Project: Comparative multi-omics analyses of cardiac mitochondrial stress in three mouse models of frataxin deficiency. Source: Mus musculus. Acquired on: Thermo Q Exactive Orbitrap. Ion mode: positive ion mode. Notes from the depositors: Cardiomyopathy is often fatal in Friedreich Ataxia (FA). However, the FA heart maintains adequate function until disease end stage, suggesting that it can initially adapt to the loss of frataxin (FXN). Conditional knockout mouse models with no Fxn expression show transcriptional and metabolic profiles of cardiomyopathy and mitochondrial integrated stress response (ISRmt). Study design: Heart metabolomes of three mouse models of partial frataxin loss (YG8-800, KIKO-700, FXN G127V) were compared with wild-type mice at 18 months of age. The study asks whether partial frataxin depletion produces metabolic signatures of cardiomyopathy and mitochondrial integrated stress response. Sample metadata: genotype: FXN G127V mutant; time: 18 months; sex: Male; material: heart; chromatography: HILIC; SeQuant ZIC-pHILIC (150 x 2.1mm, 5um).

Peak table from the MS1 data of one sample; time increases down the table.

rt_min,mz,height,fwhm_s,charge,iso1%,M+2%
4.47,148.087,2.2e4,56,-,-,-
4.54,144.982,2.1e5,24,-,-,-
4.54,164.144,1.4e5,29,1,12,-
4.54,254.118,6.1e4,24,-,-,-
4.54,161.092,5.3e4,24,-,-,-
4.54,358.207,5.1e4,32,-,-,-
4.54,219.145,2.5e4,17,-,-,-
4.54,230.154,2.4e4,29,-,-,-
4.56,146.980,9.5e4,24,-,-,-
4.56,252.109,8.5e4,23,-,-,-
4.56,208.118,6.1e4,19,-,-,-
4.63,183.074,3.1e4,17,-,-,-
4.65,200.140,3.7e4,20,-,-,-
4.67,142.086,9.8e4,23,-,-,-
4.67,209.052,4.7e4,133,-,-,-
4.69,153.090,3.7e4,123,-,-,-
4.69,117.113,3.6e4,123,-,-,-
4.69,252.196,3.2e4,28,-,-,-
4.76,426.321,3.0e5,29,1,26,5
4.76,198.011,6.4e4,127,-,-,-
4.76,373.274,4.7e4,28,-,-,-
4.76,212.059,3.4e4,16,-,-,-
4.78,355.263,4.1e4,28,-,-,-
4.78,328.212,3.2e4,25,-,-,-
4.78,210.112,2.3e4,42,-,-,-
4.80,206.118,7.4e4,22,-,-,-
4.80,132.077,3.9e4,8,-,-,-
4.80,118.123,3.8e4,24,-,-,-
4.91,346.222,6.1e4,25,-,-,-
4.91,199.144,4.8e4,32,-,-,-
4.91,175.189,2.3e4,20,-,-,-
4.93,280.175,1.4e5,16,-,-,-
4.93,186.128,9.9e4,37,1,23,21
4.93,293.171,2.7e4,16,-,-,-
4.93,179.082,2.3e4,180,-,-,-
4.96,257.100,3.1e5,18,1,11,-
4.96,208.090,4.5e4,12,-,-,-
4.96,245.113,4.0e4,20,-,-,-
4.98,174.185,2.3e5,21,-,-,-
4.98,252.144,2.2e5,18,1,10,-
